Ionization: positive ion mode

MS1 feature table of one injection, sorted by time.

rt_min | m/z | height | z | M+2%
10.61 | 401.765 | 1.2e4 | - | -
10.61 | 717.586 | 1.1e4 | - | -
10.61 | 331.844 | 1.1e4 | - | -
10.61 | 394.752 | 1.1e4 | - | -
10.61 | 700.528 | 1.0e4 | - | -
10.61 | 702.548 | 1.0e4 | - | -
10.61 | 490.811 | 9.9e3 | - | -
10.61 | 346.259 | 9.6e3 | - | -
10.61 | 736.586 | 9.5e3 | - | -
10.61 | 422.730 | 8.7e3 | - | -
10.61 | 360.848 | 8.5e3 | - | -
10.61 | 391.278 | 8.1e3 | - | -
10.61 | 361.272 | 7.8e3 | - | -
10.61 | 199.951 | 7.5e3 | - | -
10.61 | 601.519 | 7.3e3 | - | -
10.61 | 218.908 | 7.2e3 | - | -
10.61 | 802.514 | 7.1e3 | - | -
10.61 | 794.072 | 7.1e3 | - | -
10.61 | 537.712 | 6.8e3 | - | -
10.61 | 758.041 | 6.5e3 | - | -
10.61 | 360.220 | 6.4e3 | - | -
10.61 | 389.257 | 6.1e3 | - | -
10.61 | 382.750 | 5.4e3 | - | -
10.61 | 788.036 | 5.3e3 | - | -
10.61 | 738.526 | 5.3e3 | - | -
10.61 | 807.083 | 4.8e3 | - | -
10.61 | 862.506 | 4.6e3 | - | -
10.61 | 822.638 | 4.5e3 | - | -
10.61 | 530.226 | 4.2e3 | - | -
10.61 | 145.979 | 4.0e3 | - | -
10.61 | 605.550 | 1.9e4 | 1 | -
10.61 | 472.733 | 1.7e4 | 2 | -
10.61 | 627.531 | 1.7e4 | 1 | -
10.61 | 337.178 | 1.5e4 | - | -
10.61 | 378.756 | 1.3e4 | - | -
10.61 | 408.771 | 1.2e4 | - | -
10.61 | 575.498 | 1.1e4 | 1 | -
10.61 | 405.786 | 1.1e4 | - | -
10.61 | 264.268 | 1.0e4 | - | -
10.61 | 370.752 | 9.2e3 | - | -
10.61 | 471.722 | 9.0e3 | - | -
10.61 | 410.760 | 8.7e3 | - | -
10.61 | 344.295 | 7.7e3 | - | -
10.61 | 434.302 | 7.3e3 | - | -
10.61 | 502.500 | 7.1e3 | - | -
10.61 | 701.551 | 5.9e3 | - | -
10.61 | 265.900 | 5.9e3 | - | -
10.61 | 629.548 | 5.1e3 | - | -
10.61 | 464.349 | 4.8e3 | - | -
10.61 | 599.503 | 4.5e3 | - | -
10.61 | 484.729 | 4.4e3 | - | -
10.61 | 369.745 | 3.8e3 | - | -
10.62 | 406.748 | 1.8e4 | - | -
10.62 | 335.169 | 1.5e4 | - | -
10.62 | 347.817 | 1.5e4 | - | -
10.62 | 248.900 | 1.4e4 | - | -
10.62 | 575.506 | 1.1e4 | 1 | -
10.62 | 370.246 | 1.0e4 | - | -
10.62 | 242.913 | 1.0e4 | - | -
10.62 | 420.764 | 9.8e3 | - | -
10.62 | 246.864 | 9.3e3 | - | -
10.62 | 480.722 | 6.3e3 | - | -
10.62 | 472.234 | 6.2e3 | - | -
10.62 | 433.800 | 5.7e3 | - | -
10.62 | 494.239 | 3.6e3 | - | -
10.62 | 100.957 | 1.5e4 | - | -
10.62 | 481.229 | 6.5e3 | - | -
10.62 | 429.726 | 5.6e3 | - | -
10.62 | 388.256 | 4.8e3 | - | -
10.62 | 327.205 | 4.6e3 | - | -
10.62 | 466.712 | 4.2e3 | - | -
10.63 | 953.429 | 1.9e4 | 1 | 65
10.63 | 167.986 | 8.9e3 | - | -
10.63 | 979.441 | 6.4e3 | - | -
10.63 | 155.975 | 5.9e3 | - | -
10.63 | 279.859 | 5.6e3 | - | -
10.63 | 94.965 | 3.8e3 | - | -
10.63 | 152.995 | 3.7e3 | - | -
10.63 | 284.917 | 3.2e3 | - | -
10.63 | 132.903 | 2.7e3 | - | -
10.63 | 348.826 | 2.3e3 | - | -
10.63 | 124.956 | 2.0e4 | - | -
10.63 | 945.401 | 1.7e4 | - | -
10.63 | 126.970 | 1.5e4 | - | -
10.63 | 303.885 | 1.0e4 | - | -
10.63 | 941.399 | 9.5e3 | 1 | -
10.63 | 259.895 | 8.9e3 | - | -
10.63 | 254.915 | 8.8e3 | - | -
10.63 | 261.891 | 8.3e3 | - | -
10.63 | 969.415 | 7.2e3 | - | -
10.63 | 108.962 | 7.1e3 | - | -
10.63 | 277.856 | 6.7e3 | - | -
10.63 | 176.952 | 5.7e3 | - | -
10.63 | 213.887 | 5.6e3 | - | -
10.63 | 135.991 | 5.5e3 | - | -
10.63 | 117.959 | 4.8e3 | - | -
10.63 | 282.907 | 4.6e3 | - | -
10.63 | 223.990 | 4.6e3 | - | -
10.63 | 363.789 | 4.2e3 | - | -
10.63 | 145.934 | 2.9e3 | - | -
10.64 | 258.887 | 2.0e4 | - | -
10.64 | 225.911 | 1.7e4 | - | -
10.64 | 369.351 | 1.6e4 | 1 | -
10.64 | 133.927 | 1.5e4 | - | -
10.64 | 127.967 | 8.3e3 | - | -
10.64 | 163.098 | 7.9e3 | - | -
10.64 | 129.953 | 7.2e3 | - | -
10.64 | 238.943 | 6.5e3 | - | -
10.64 | 156.986 | 5.9e3 | - | -
10.64 | 296.864 | 5.1e3 | - | -
10.64 | 201.974 | 4.7e3 | - | -
10.64 | 294.865 | 4.6e3 | - | -
10.64 | 304.894 | 2.5e3 | - | -
10.64 | 111.983 | 2.0e4 | - | -
10.64 | 247.167 | 1.6e4 | 1 | -
10.64 | 165.112 | 7.5e3 | - | -
10.64 | 197.915 | 4.9e3 | - | -
10.64 | 189.113 | 4.3e3 | - | -
10.64 | 280.887 | 4.1e3 | - | -
10.64 | 101.952 | 3.7e3 | - | -
10.64 | 88.509 | 3.3e3 | - | -
10.64 | 190.105 | 3.0e3 | - | -
10.64 | 209.937 | 2.8e3 | - | -
10.64 | 207.124 | 2.5e3 | - | -
10.65 | 184.002 | 1.3e4 | - | -
10.65 | 186.956 | 9.6e3 | - | -
10.65 | 99.513 | 8.7e3 | - | -
10.65 | 237.862 | 4.7e3 | - | -
10.65 | 100.510 | 3.8e3 | - | -
10.65 | 69.994 | 3.4e3 | - | -
10.65 | 252.971 | 3.3e3 | - | -
10.65 | 293.855 | 3.3e3 | - | -
10.65 | 195.992 | 3.2e3 | - | -
10.65 | 250.893 | 2.6e3 | - | -
10.66 | 276.895 | 1.3e4 | - | -
10.66 | 91.504 | 9.2e3 | - | -
10.66 | 136.463 | 6.2e3 | - | -
10.66 | 149.081 | 5.4e3 | - | -
10.66 | 90.008 | 5.1e3 | - | -
10.66 | 72.937 | 3.6e3 | - | -
10.66 | 306.887 | 2.6e3 | - | -
10.66 | 234.999 | 2.4e3 | - | -
10.66 | 99.986 | 2.3e3 | - | -
10.66 | 68.994 | 1.5e4 | - | -
10.66 | 98.512 | 1.0e4 | - | -
10.66 | 149.957 | 6.9e3 | - | -
10.66 | 304.888 | 2.6e3 | - | -
10.67 | 275.888 | 1.5e4 | - | -
10.67 | 184.984 | 4.0e3 | - | -
10.67 | 211.957 | 2.8e3 | - | -
10.67 | 125.082 | 9.8e3 | - | -
10.67 | 305.908 | 2.5e3 | - | -
10.68 | 118.065 | 1.1e4 | - | -
10.68 | 288.920 | 1.0e4 | - | -
10.68 | 262.919 | 3.4e3 | - | -
10.68 | 392.815 | 1.2e4 | - | -
10.68 | 189.960 | 3.7e3 | - | -
10.68 | 203.916 | 2.4e3 | - | -
10.69 | 239.966 | 1.4e4 | - | -
10.69 | 61.008 | 8.4e3 | - | -
10.69 | 449.781 | 2.4e3 | - | -
10.69 | 73.532 | 4.4e3 | - | -
10.69 | 256.951 | 4.2e3 | - | -
10.69 | 325.870 | 4.2e3 | 1 | -
10.70 | 123.040 | 1.5e4 | - | -
10.70 | 272.933 | 7.3e3 | - | -
10.70 | 176.971 | 6.8e3 | - | -
10.70 | 237.907 | 5.8e3 | - | -
10.70 | 56.966 | 4.2e3 | - | -
10.70 | 244.946 | 5.5e3 | - | -
10.70 | 372.868 | 3.3e3 | - | -
10.71 | 297.875 | 7.7e3 | - | -
10.71 | 82.014 | 6.2e3 | - | -
10.71 | 156.041 | 5.9e3 | - | -
10.71 | 167.549 | 4.0e3 | - | -
10.71 | 236.939 | 1.0e4 | - | -
10.71 | 89.940 | 4.3e3 | - | -
10.71 | 315.876 | 3.0e3 | - | -
10.72 | 168.023 | 3.9e3 | - | -
10.72 | 102.013 | 3.7e3 | - | -
10.72 | 209.943 | 3.1e3 | - | -
10.72 | 131.969 | 8.2e3 | - | -
10.72 | 290.945 | 2.4e3 | - | -
10.73 | 131.084 | 6.8e3 | - | -
10.73 | 237.910 | 5.3e3 | - | -
10.73 | 191.940 | 5.2e3 | - | -
10.73 | 226.955 | 3.4e3 | - | -
10.73 | 211.953 | 2.6e3 | - | -
10.74 | 154.004 | 3.5e3 | - | -
10.74 | 338.902 | 2.7e3 | - | -
10.74 | 171.992 | 1.4e4 | - | -
10.75 | 169.046 | 2.5e3 | - | -
10.76 | 148.976 | 6.9e3 | - | -
10.78 | 165.047 | 4.2e3 | 2 | -
10.78 | 225.914 | 3.2e3 | - | -
10.79 | 257.975 | 2.8e3 | - | -
10.80 | 363.897 | 2.8e3 | - | -
10.80 | 165.982 | 5.8e3 | - | -
10.80 | 261.895 | 4.2e3 | - | -
10.80 | 241.881 | 3.4e3 | - | -
10.81 | 273.951 | 5.9e3 | - | -
10.82 | 302.926 | 6.4e3 | - | -
10.83 | 279.910 | 2.8e3 | - | -
10.83 | 322.870 | 2.4e3 | - | -
10.84 | 210.936 | 3.3e3 | - | -
10.84 | 252.971 | 2.8e3 | - | -
10.85 | 236.939 | 8.8e3 | - | -
10.85 | 259.892 | 6.5e3 | - | -
10.86 | 273.951 | 6.6e3 | - | -
10.86 | 199.976 | 4.1e3 | - | -
10.86 | 90.008 | 2.6e3 | - | -
10.87 | 218.974 | 1.1e4 | - | -
10.87 | 175.535 | 3.3e3 | 2 | -
10.88 | 231.904 | 2.9e3 | - | -
10.88 | 243.922 | 2.4e3 | - | -
10.88 | 318.898 | 7.6e3 | - | -
10.89 | 261.898 | 4.1e3 | - | -
10.90 | 246.864 | 3.0e3 | - | -
10.90 | 279.913 | 2.9e3 | - | -
10.91 | 246.861 | 2.9e3 | - | -
10.91 | 234.946 | 5.5e3 | - | -
10.91 | 145.955 | 4.8e3 | - | -
10.91 | 158.482 | 2.4e3 | - | -
10.92 | 166.470 | 4.0e3 | - | -
10.92 | 111.971 | 1.0e4 | - | -
10.92 | 275.888 | 3.4e3 | - | -
10.93 | 236.942 | 7.7e3 | - | -
10.93 | 261.895 | 4.3e3 | - | -
10.93 | 157.464 | 2.8e3 | - | -
10.93 | 323.878 | 4.9e3 | - | -
10.93 | 68.995 | 4.5e3 | - | -
10.93 | 277.870 | 4.0e3 | - | -
10.94 | 407.829 | 2.4e3 | - | -
10.95 | 336.909 | 3.9e3 | - | -
10.95 | 259.895 | 7.8e3 | - | -
10.96 | 260.925 | 5.5e3 | - | -
10.96 | 277.867 | 3.8e3 | - | -
10.96 | 252.968 | 2.6e3 | - | -
10.98 | 193.929 | 2.8e3 | - | -
10.98 | 266.882 | 2.4e3 | - | -
10.99 | 334.870 | 5.7e3 | - | -
11.00 | 111.969 | 9.7e3 | - | -
11.00 | 202.997 | 2.9e3 | - | -
11.00 | 198.940 | 1.3e4 | - | -
11.00 | 88.023 | 8.7e3 | - | -
11.00 | 131.087 | 8.4e3 | - | -
11.00 | 77.038 | 8.1e3 | - | -
11.00 | 350.833 | 7.5e3 | - | -
11.00 | 280.098 | 7.1e3 | - | -
11.00 | 100.113 | 6.7e3 | - | -
11.00 | 368.842 | 5.1e3 | - | -
11.01 | 287.888 | 1.9e4 | - | -
11.01 | 200.995 | 1.2e4 | - | -
11.01 | 236.939 | 9.0e3 | - | -
11.01 | 155.990 | 4.3e3 | - | -
11.01 | 186.955 | 3.9e3 | - | -
11.01 | 279.910 | 3.1e3 | - | -
11.04 | 261.898 | 4.1e3 | - | -
11.04 | 186.956 | 3.2e3 | - | -
11.04 | 266.875 | 2.8e3 | - | -
11.04 | 216.089 | 2.8e3 | - | -
11.05 | 260.922 | 4.6e3 | - | -
11.05 | 297.868 | 3.0e3 | - | -
11.06 | 305.900 | 4.5e3 | - | -
11.07 | 142.965 | 1.1e4 | - | -
11.07 | 155.975 | 3.9e3 | - | -
11.07 | 266.882 | 2.9e3 | - | -
11.08 | 246.861 | 2.9e3 | - | -
11.08 | 210.934 | 2.4e3 | - | -
11.09 | 195.960 | 4.9e3 | - | -
11.09 | 220.169 | 2.5e3 | - | -
11.10 | 277.870 | 4.1e3 | - | -
11.11 | 231.904 | 3.2e3 | - | -
11.12 | 307.910 | 4.0e3 | - | -
11.12 | 272.933 | 2.6e3 | - | -
11.13 | 236.939 | 7.5e3 | - | -
11.13 | 295.880 | 3.8e3 | - | -
11.13 | 279.910 | 3.6e3 | - | -
11.13 | 220.166 | 2.6e3 | - | -
11.13 | 355.040 | 4.1e3 | - | -
11.13 | 186.958 | 3.0e3 | - | -
11.13 | 297.875 | 2.8e3 | - | -
11.14 | 297.868 | 2.6e3 | - | -
11.14 | 219.899 | 4.4e3 | - | -
11.16 | 234.949 | 4.4e3 | - | -
11.16 | 216.086 | 2.6e3 | - | -
11.16 | 142.964 | 1.0e4 | - | -
11.18 | 246.864 | 2.4e3 | - | -
11.18 | 220.169 | 2.6e3 | - | -
11.19 | 234.946 | 4.4e3 | - | -
11.20 | 257.975 | 3.1e3 | - | -
11.21 | 261.898 | 3.7e3 | - | -
11.22 | 236.942 | 7.3e3 | - | -
11.23 | 231.904 | 2.9e3 | - | -
11.23 | 220.166 | 2.8e3 | - | -
11.25 | 241.976 | 2.6e3 | - | -
11.25 | 257.975 | 3.0e3 | - | -
11.26 | 241.979 | 2.5e3 | - | -
11.26 | 146.975 | 3.5e3 | - | -
11.26 | 216.083 | 2.6e3 | - | -
11.26 | 145.000 | 2.4e3 | - | -
11.28 | 279.910 | 3.5e3 | - | -
11.29 | 142.972 | 9.8e3 | - | -
11.30 | 218.974 | 5.5e3 | - | -
11.30 | 219.896 | 4.4e3 | - | -
11.30 | 173.000 | 8.7e3 | - | -
11.32 | 276.895 | 4.5e3 | - | -
11.32 | 169.046 | 2.5e3 | - | -
11.32 | 336.909 | 2.4e3 | - | -
11.32 | 232.927 | 4.2e3 | - | -
11.33 | 231.907 | 2.9e3 | - | -
11.34 | 279.907 | 3.5e3 | - | -
11.34 | 266.878 | 2.6e3 | - | -
11.34 | 261.898 | 3.5e3 | - | -
11.35 | 241.979 | 2.4e3 | - | -
11.35 | 145.003 | 2.3e3 | - | -
11.37 | 216.089 | 2.8e3 | - | -
11.41 | 257.979 | 3.7e3 | - | -
11.41 | 231.904 | 2.9e3 | - | -
11.42 | 236.936 | 6.3e3 | - | -
11.46 | 323.879 | 2.4e3 | - | -
11.48 | 145.002 | 2.6e3 | - | -
11.49 | 236.936 | 6.3e3 | - | -
11.49 | 220.169 | 3.4e3 | - | -
11.49 | 218.974 | 5.3e3 | - | -
11.50 | 77.039 | 1.5e4 | - | -
11.50 | 198.941 | 1.3e4 | - | -
11.50 | 88.023 | 1.1e4 | - | -
11.50 | 350.836 | 9.0e3 | - | -
11.50 | 280.099 | 8.4e3 | - | -
11.50 | 231.909 | 8.1e3 | - | -
11.50 | 100.111 | 7.5e3 | - | -
11.50 | 368.846 | 5.3e3 | - | -
11.50 | 187.928 | 3.9e3 | - | -
11.50 | 192.941 | 3.2e3 | - | -
11.50 | 229.143 | 3.0e3 | - | -
11.50 | 461.812 | 2.6e3 | 1 | -
11.50 | 464.812 | 2.5e3 | - | -
11.50 | 216.951 | 2.5e3 | - | -
11.51 | 216.086 | 2.8e3 | - | -
11.51 | 220.166 | 3.5e3 | - | -
11.51 | 266.878 | 2.4e3 | - | -
11.52 | 236.939 | 6.4e3 | - | -
11.53 | 257.975 | 4.2e3 | - | -
11.54 | 112.957 | 3.6e3 | - | -
11.54 | 276.895 | 2.8e3 | - | -
11.56 | 216.089 | 2.7e3 | - | -
11.57 | 220.169 | 3.5e3 | - | -
11.59 | 257.975 | 4.2e3 | - | -
11.59 | 218.974 | 4.4e3 | - | -
11.59 | 279.907 | 3.5e3 | - | -
11.59 | 239.962 | 2.7e3 | 1 | -
11.59 | 255.010 | 2.4e3 | - | -
11.60 | 266.878 | 2.4e3 | - | -
11.60 | 273.951 | 1.1e4 | - | -
11.60 | 236.939 | 6.2e3 | - | -
11.60 | 130.016 | 2.8e3 | - | -
11.61 | 102.013 | 2.4e3 | - | -
11.61 | 146.975 | 3.3e3 | - | -
11.64 | 273.955 | 1.1e4 | - | -
11.64 | 279.907 | 3.8e3 | - | -
11.64 | 241.976 | 2.6e3 | - | -
11.65 | 165.044 | 4.5e3 | - | -
11.66 | 255.006 | 2.4e3 | - | -
11.67 | 236.942 | 6.0e3 | - | -
11.68 | 218.974 | 4.6e3 | - | -
11.68 | 169.046 | 2.4e3 | - | -
11.69 | 279.910 | 3.1e3 | - | -
11.70 | 273.951 | 1.1e4 | - | -
11.70 | 220.169 | 3.2e3 | - | -
11.70 | 145.000 | 2.9e3 | - | -
11.70 | 266.882 | 2.5e3 | - | -
11.70 | 274.961 | 2.3e3 | - | -
11.71 | 239.969 | 2.7e3 | 1 | -
11.73 | 255.006 | 2.5e3 | - | -
11.74 | 191.939 | 3.1e3 | - | -
11.74 | 216.086 | 2.7e3 | - | -
11.74 | 261.898 | 3.1e3 | - | -
11.77 | 257.979 | 4.6e3 | - | -
11.77 | 239.962 | 3.1e3 | - | -
11.77 | 145.002 | 2.8e3 | - | -
11.78 | 271.913 | 7.3e3 | - | -
11.78 | 169.044 | 2.6e3 | - | -
11.78 | 273.955 | 1.2e4 | - | -
11.79 | 260.922 | 2.5e3 | - | -
11.80 | 236.942 | 5.9e3 | - | -
11.80 | 241.979 | 3.1e3 | - | -
11.80 | 216.086 | 2.9e3 | - | -
11.82 | 101.950 | 2.4e3 | - | -
11.82 | 191.943 | 3.0e3 | - | -
11.83 | 218.974 | 3.8e3 | - | -
11.84 | 220.166 | 3.8e3 | - | -
11.84 | 279.907 | 3.7e3 | - | -
11.85 | 260.925 | 2.7e3 | - | -
11.87 | 257.975 | 4.7e3 | - | -
11.88 | 273.951 | 1.2e4 | - | -
11.88 | 239.969 | 2.7e3 | - | -
11.90 | 271.916 | 6.3e3 | - | -
11.90 | 220.169 | 3.4e3 | - | -
11.93 | 273.955 | 1.2e4 | - | -
11.93 | 236.939 | 5.3e3 | - | -
11.93 | 357.076 | 3.0e3 | - | -
11.94 | 255.010 | 2.5e3 | - | -
11.95 | 218.974 | 3.5e3 | - | -
11.96 | 216.083 | 2.8e3 | - | -
11.97 | 220.166 | 3.9e3 | - | -
